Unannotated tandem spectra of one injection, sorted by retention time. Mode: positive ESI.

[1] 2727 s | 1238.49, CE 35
895.3944 23
1034.4460 39
1202.1846 100

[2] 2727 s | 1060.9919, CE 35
986.1534 79
1044.6873 100

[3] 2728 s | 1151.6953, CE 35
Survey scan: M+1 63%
410.2665 11
666.5057 14
711.4033 9
876.6696 12
881.6464 12
893.5801 9
898.6910 17
904.5868 12
921.6783 12
989.5646 11
1006.6936 33
1007.6760 17
1017.5555 15
1018.6339 11
1034.6591 46
1035.7151 22
1052.6819 100
1053.6892 54
1117.6530 10
1133.7532 54
1134.7123 94
1135.7402 32

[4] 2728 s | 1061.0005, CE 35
637.2501 63
987.5795 100

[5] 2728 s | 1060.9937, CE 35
938.3654 53
990.8198 100
1043.6722 63

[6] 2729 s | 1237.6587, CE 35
488.9983 85
884.1254 74
919.5408 83
1034.6392 43
1088.5081 68
1180.4951 100

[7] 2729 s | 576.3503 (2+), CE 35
441.4117 4
461.9079 12
504.5518 13
518.4742 100
519.4666 7
568.0429 10
711.5107 4
712.5033 9
921.5615 5
922.6138 19
923.6048 5

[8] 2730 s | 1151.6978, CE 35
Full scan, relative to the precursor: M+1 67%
410.2743 10
666.4460 14
694.4937 11
876.6281 10
881.6858 12
898.7277 9
904.6294 9
905.6699 9
921.4901 11
989.7961 11
1006.6948 31
1007.6930 27
1017.5671 13
1034.6938 45
1035.7124 21
1052.6881 100
1053.7134 48
1116.6910 12
1117.7991 14
1133.7365 62
1134.6875 94
1135.7152 31

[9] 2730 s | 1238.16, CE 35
1023.0580 41
1119.0046 45
1168.1509 54
1172.4678 100

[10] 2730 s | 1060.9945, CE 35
603.8506 77
651.5315 67
919.1602 47
1013.3136 91
1015.6569 47
1017.2113 100

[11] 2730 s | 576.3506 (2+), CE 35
441.3158 5
461.7214 11
462.6000 3
504.6667 16
518.3406 100
519.0576 26
567.9872 13
711.4904 6
712.4917 12
921.8073 6
922.6412 20
923.6564 6

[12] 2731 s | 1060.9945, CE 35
707.5510 18
968.2937 33
971.0239 62
971.6426 38
988.2766 100
1041.8430 36

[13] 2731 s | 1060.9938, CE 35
985.1414 60
1012.6836 62
1018.0220 69
1020.4521 100
1042.3337 47
1043.3428 49

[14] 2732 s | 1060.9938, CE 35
707.4043 20
968.4126 71
988.2577 100
990.9514 27
1032.8500 22

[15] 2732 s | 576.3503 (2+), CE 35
441.3455 4
461.7767 9
462.4879 4
504.3186 6
505.0958 4
518.4934 100
519.5499 5
568.0204 8
711.4750 4
712.5096 8
921.7272 4
922.6450 13
923.6851 4

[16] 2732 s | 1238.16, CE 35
438.9943 31
1098.3835 26
1119.3711 32
1179.9207 53
1196.5015 30
1201.8120 50
1211.0221 52
1216.3918 100

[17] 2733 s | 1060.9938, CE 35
549.2854 40
826.8784 38
970.6881 71
999.7281 100
1012.5372 28
1020.5428 54
1042.6357 29
1044.7223 42

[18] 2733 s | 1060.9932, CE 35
858.7639 30
988.4202 100
989.1473 34
1020.6909 18

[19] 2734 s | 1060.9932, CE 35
904.3075 29
982.3374 66
988.0520 100
1036.0940 71
1042.7520 78
1043.7427 31
1045.1440 95

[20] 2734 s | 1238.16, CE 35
661.8988 100
1096.8750 78
1144.3948 76

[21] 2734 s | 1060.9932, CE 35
707.2904 15
968.1492 28
969.3602 35
971.1626 94
988.2063 100
989.6622 18
991.4143 26

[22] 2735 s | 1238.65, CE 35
1003.4570 14
1095.0581 55
1098.6396 100
1114.9602 63
1118.1665 13
1185.5326 46
1189.2180 18
1197.1583 23
1213.4581 93

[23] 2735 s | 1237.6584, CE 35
692.3402 49
967.6246 44
1071.6658 43
1095.7333 46
1098.7468 100
1115.2722 75
1185.3951 64
1200.7566 62
1209.1693 91

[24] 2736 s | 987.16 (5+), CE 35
868.4108 44
945.5272 32
960.1691 28
963.4600 52
1008.9805 25
1017.2332 28
1048.0372 61
1071.6196 39
1123.3484 100
1157.4846 86
1176.0115 44
1222.4202 20
1279.6559 23
1956.2234 57
1970.1122 53
1976.0217 19
1977.0067 20
1981.0691 20
1984.3470 20
1988.5841 45
1989.3655 19
1995.2389 23

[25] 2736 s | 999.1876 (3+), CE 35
742.5609 23
840.6219 29
841.5505 6
876.9880 4
877.7870 7
883.1024 30
888.9025 13
920.6766 5
926.6353 31
939.6897 13
946.3363 4
949.7994 12
955.7000 43
987.4907 13
1078.7836 100
1239.8811 7
1323.6844 4
1332.9115 21
1389.4752 6
1512.7360 7
1957.6995 20
1986.9315 9

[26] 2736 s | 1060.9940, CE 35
858.5885 42
925.5552 43
933.5640 29
963.5925 33
968.1396 39
969.1698 28
971.2236 66
988.0303 50
991.3784 100

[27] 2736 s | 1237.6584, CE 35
968.2797 21
969.0881 8
1002.4595 8
1095.1261 53
1098.7460 100
1099.3969 11
1102.8948 7
1114.9154 19
1115.6063 16
1158.1036 11
1182.4476 12
1185.5236 41
1189.1992 7
1210.8257 8
1213.6704 44

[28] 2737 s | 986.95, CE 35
361.7200 6
441.5081 13
552.4789 26
575.5198 5
656.3014 8
682.3505 24
689.6356 5
695.2245 10
776.2322 5
868.4883 25
892.6451 21
898.7499 12
915.6399 7
916.8088 10
920.8409 5
959.7981 100
963.4501 31
970.5581 6
977.7880 22

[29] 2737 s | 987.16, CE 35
489.2566 4
512.4601 3
517.8969 4
547.9164 7
731.3218 6
742.3662 11
743.4641 7
803.8044 7
868.3135 41
898.7296 18
899.6064 5
917.3079 26
918.3115 6
921.6042 6
940.7479 61
942.1078 6
945.5074 68
946.4521 8
953.1343 6
959.8064 55
963.3951 100
978.1146 5

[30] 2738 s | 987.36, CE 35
441.4238 5
633.0585 9
730.9415 6
731.5628 5
742.4340 12
826.8158 4
868.3987 56
892.8372 5
898.6494 17
899.6437 4
917.2678 10
918.0426 5
938.1570 5
940.8060 65
941.9344 11
945.5315 100
946.2657 5
947.8270 4
953.0629 5
957.9839 5
959.8550 64
963.4215 98

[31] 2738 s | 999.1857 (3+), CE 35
742.4825 19
840.5128 27
841.5956 4
849.9645 5
877.3202 4
882.9690 20
888.9165 7
911.5267 4
926.6172 41
927.2806 5
939.7097 10
949.7231 9
955.7482 47
987.4856 14
1078.7649 100
1239.6276 5
1332.6987 11
1333.4098 7
1389.4723 8
1512.7106 6
1943.1121 6
1988.3898 16

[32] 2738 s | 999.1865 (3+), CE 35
742.6144 34
840.5768 45
841.5919 11
877.6666 17
883.1564 55
889.1801 24
917.4243 7
920.8525 11
926.7679 64
939.7426 22
949.9126 27
955.8699 75
987.5610 16
1078.5847 75
1079.2583 100
1118.4963 6
1239.9374 7
1332.6765 9
1333.3705 22
1389.6083 12
1512.7345 8
1973.9767 8

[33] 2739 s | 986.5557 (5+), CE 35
940.8776 4
960.0153 3
1008.6499 3
1047.9548 4
1863.5519 7
1895.2468 5
1940.5414 10
1947.5626 100
1968.1741 4
1968.7898 4
1973.7615 3
1975.4670 6
1980.1100 88
1986.5629 9
1988.0853 4

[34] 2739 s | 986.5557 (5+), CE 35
868.3246 56
898.6707 23
917.3264 23
940.7440 42
945.5161 80
959.6786 64
963.3389 71
1008.7900 38
1047.8561 100
1062.0204 22
1071.4471 24
1094.7513 23
1114.3513 30
1123.2175 89
1157.1418 90
1175.6326 99
1222.4637 32
1260.5537 33
1279.4160 33
1793.8992 22
1988.8319 25
1992.4735 48

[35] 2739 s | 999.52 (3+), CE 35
742.5435 20
840.5148 27
877.6323 6
883.0244 17
888.9777 9
906.7194 6
917.3368 6
920.7026 7
926.6506 37
939.5653 6
949.8738 10
955.7097 35
987.5516 12
1078.7506 100
1239.9436 4
1332.6818 15
1333.2982 8
1389.2622 4
1512.7744 7
1937.6732 6
1939.9417 10
1991.0236 4

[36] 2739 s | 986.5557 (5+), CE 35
868.2709 28
898.6240 17
917.2056 13
940.7300 39
945.6338 57
959.8900 48
963.4407 100
1008.9556 25
1048.0310 87
1071.6199 20
1094.7465 13
1114.2932 16
1123.2365 64
1151.8135 17
1157.3804 66
1175.7964 57
1222.4305 11
1260.3971 24
1279.6125 28
1978.6570 51
1984.0594 20
1998.6664 24

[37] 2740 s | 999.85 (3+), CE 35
742.6700 31
840.5873 44
841.6353 9
883.1425 31
889.1989 19
921.1892 8
926.8750 57
939.5432 10
949.7079 11
950.3391 8
955.8560 74
987.6405 16
1078.6162 70
1079.2471 100
1333.0883 25
1389.4542 8
1943.3083 10
1950.7628 62
1954.6487 9
1974.3768 68
1978.3680 16
1980.2709 9

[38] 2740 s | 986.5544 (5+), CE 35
868.6447 6
1222.8051 7
1872.7836 7
1882.6793 7
1903.5084 15
1906.5330 5
1935.6700 34
1943.7858 12
1947.9200 11
1950.4330 37
1959.0321 33
1960.2460 16
1967.6254 12
1969.9235 13
1980.4562 10
1983.8961 6
1986.0221 6
1987.5509 75
1990.9617 12
1992.6119 9
1994.5487 100
1998.0515 9

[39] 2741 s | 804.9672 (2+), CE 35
414.2714 3
545.3424 4
625.9472 6
655.3203 3
673.2596 8
681.4909 3
683.0892 3
689.9496 27
710.5055 6
719.8697 3
725.4521 4
730.7010 18
739.5150 100
786.6050 13
823.5704 12
936.6415 16
1064.6479 26
1250.7533 19
1282.6748 5

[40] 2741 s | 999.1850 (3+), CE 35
742.6577 21
840.5424 32
841.6014 10
877.6141 7
883.1066 28
889.2109 13
920.7163 5
926.8103 43
939.8020 10
949.9741 14
955.8621 45
987.5265 8
1078.8811 100
1079.6272 21
1240.0466 5
1332.9955 20
1333.7428 6
1378.1368 5
1389.5396 7
1512.7778 4
1771.7853 5
1999.6866 10

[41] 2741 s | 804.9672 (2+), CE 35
545.2341 4
626.1057 3
655.4308 4
673.3270 4
681.3414 5
683.0489 6
690.1679 30
710.5364 3
725.6929 5
730.8210 16
731.5831 4
739.7056 100
786.4244 9
787.4937 6
823.5306 13
936.6074 16
937.6828 4
1064.6173 22
1065.6787 7
1250.7440 15
1251.7836 7
1282.6769 4

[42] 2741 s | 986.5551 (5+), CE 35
868.3513 35
898.6687 15
940.8378 36
945.5754 67
959.9147 55
963.4371 100
1008.8358 21
1017.1681 24
1048.0171 89
1071.5632 17
1094.7719 12
1114.3389 24
1123.2214 82
1151.7500 17
1157.4812 61
1175.7446 66
1222.8218 30
1260.3739 27
1279.3806 39
1932.1198 11
1963.3715 17
1982.8837 12

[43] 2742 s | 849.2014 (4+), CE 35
341.2208 6
969.7935 7
1018.7916 100
1051.1316 3
1980.8971 3

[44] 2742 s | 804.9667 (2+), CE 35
414.4108 4
545.3818 5
582.4228 4
625.9648 5
655.4758 5
673.4931 6
675.7200 4
689.9633 30
710.5330 4
720.0298 6
725.5429 6
730.7545 18
739.5309 100
786.4570 10
787.5978 5
823.6232 15
936.6683 20
1064.7262 28
1250.7799 19
1282.5880 8

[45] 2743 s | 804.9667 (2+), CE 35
545.2694 5
655.4689 4
673.3393 6
681.0776 4
683.1684 6
690.1205 34
710.4385 4
720.0001 4
725.4489 4
730.8135 17
731.6046 4
739.7029 100
786.4725 7
787.4706 4
823.5716 12
824.5289 4
936.6269 14
937.6238 5
1064.6442 21
1065.7449 8
1250.7191 14
1251.7716 7

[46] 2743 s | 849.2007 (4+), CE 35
341.3131 3
926.2175 3
969.8873 13
1018.7238 100
1019.7435 3
1921.6541 6
1923.9496 5
1935.0548 6
1937.2010 3
1943.1913 9
1964.0883 10
1970.2063 3
1974.1525 29
1975.3795 7
1980.7968 5
1985.7899 6
1986.8795 5
1989.4103 5
1992.1373 4
1996.6223 51
1999.0739 4
1999.7457 5

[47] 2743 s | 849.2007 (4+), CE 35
341.2203 5
969.8336 11
1018.8992 100
1051.2784 5
1948.3712 6

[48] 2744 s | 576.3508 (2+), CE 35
441.2855 6
461.3403 12
462.0015 4
503.9294 12
504.5381 3
517.9924 100
567.5408 6
711.5309 14
712.5695 4
921.5867 23
922.6831 6

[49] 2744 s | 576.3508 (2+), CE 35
231.1778 3
441.2964 9
461.5101 19
504.1440 18
517.8827 100
518.4831 58
553.7974 4
567.5797 13
711.4715 21
712.5201 7
921.6171 30
922.6309 13

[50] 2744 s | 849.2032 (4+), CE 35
341.2020 5
969.7918 9
1018.8168 100
1051.1356 5
1936.7833 3
1985.6682 3

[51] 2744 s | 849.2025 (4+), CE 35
341.3381 7
926.1461 3
969.8776 4
1012.2519 3
1018.7986 100
1051.2308 4
1902.5697 3
1915.4899 3
1977.2551 5
1981.6746 7
1983.7996 41
1985.5540 3
1989.2737 3
1992.3480 13

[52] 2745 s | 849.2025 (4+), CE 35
341.2983 5
969.8450 9
1018.9294 100
1051.4022 5
1979.6825 7
1990.8562 3

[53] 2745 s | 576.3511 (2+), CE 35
441.3496 7
461.4130 15
503.8544 9
504.5127 4
517.9890 100
567.5198 7
711.4933 15
921.6224 21
922.5674 6

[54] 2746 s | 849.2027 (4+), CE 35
341.3186 3
788.6447 3
925.9702 5
969.8140 6
1009.3777 4
1012.8743 3
1018.8028 100
1051.1820 6
1909.8605 8
1931.9926 7
1950.7606 20
1954.5608 4
1957.7156 11
1961.0699 3
1963.6085 4
1977.8868 4
1982.1757 21
1984.6897 5
1992.7115 14
1998.9332 14

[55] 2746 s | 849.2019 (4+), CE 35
341.2166 5
969.8237 8
1018.8145 100
1051.1257 5
1968.2682 3

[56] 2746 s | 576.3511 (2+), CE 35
441.3572 5
461.5044 14
504.1049 11
518.0328 100
519.0654 5
567.5071 6
711.5062 11
712.5076 4
921.6157 17
922.6417 8

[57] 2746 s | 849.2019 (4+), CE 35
341.2472 5
969.8685 8
1018.2793 3
1018.9052 100
1051.2520 5
1941.0748 4

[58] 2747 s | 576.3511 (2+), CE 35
441.2967 7
461.5079 14
504.0339 15
518.0300 100
567.4207 5
711.4680 15
712.4684 5
921.6158 23
922.6182 6

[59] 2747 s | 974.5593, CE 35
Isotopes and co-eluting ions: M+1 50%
292.1923 3
328.2263 4
421.1760 5
439.1984 4
457.3103 5
467.2813 8
516.1117 4
518.2701 4
534.2332 12
567.4244 3
585.3152 8
602.4388 6
619.4376 12
629.3345 11
630.2733 11
647.3278 100
663.2985 3
744.3533 4
748.4387 11
826.4520 3
843.4375 67
956.5159 21

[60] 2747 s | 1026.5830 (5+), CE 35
1854.1023 12
1899.2996 14
1933.3923 9
1952.7103 13
1953.6608 12
1954.6923 11
1956.4144 28
1957.4114 11
1958.3859 36
1961.4377 21
1963.0765 32
1967.1835 41
1972.7854 8
1973.4838 27
1976.1476 21
1981.0182 100
1981.7623 10
1983.3865 13
1989.1437 10
1993.7328 13
1995.5673 9
1997.7976 43

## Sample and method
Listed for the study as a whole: food metagenome, blank sample
MS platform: LTQ-FT (Thermo Fisher Scientific)
This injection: organism: food metagenome; food: Yogurt
Study: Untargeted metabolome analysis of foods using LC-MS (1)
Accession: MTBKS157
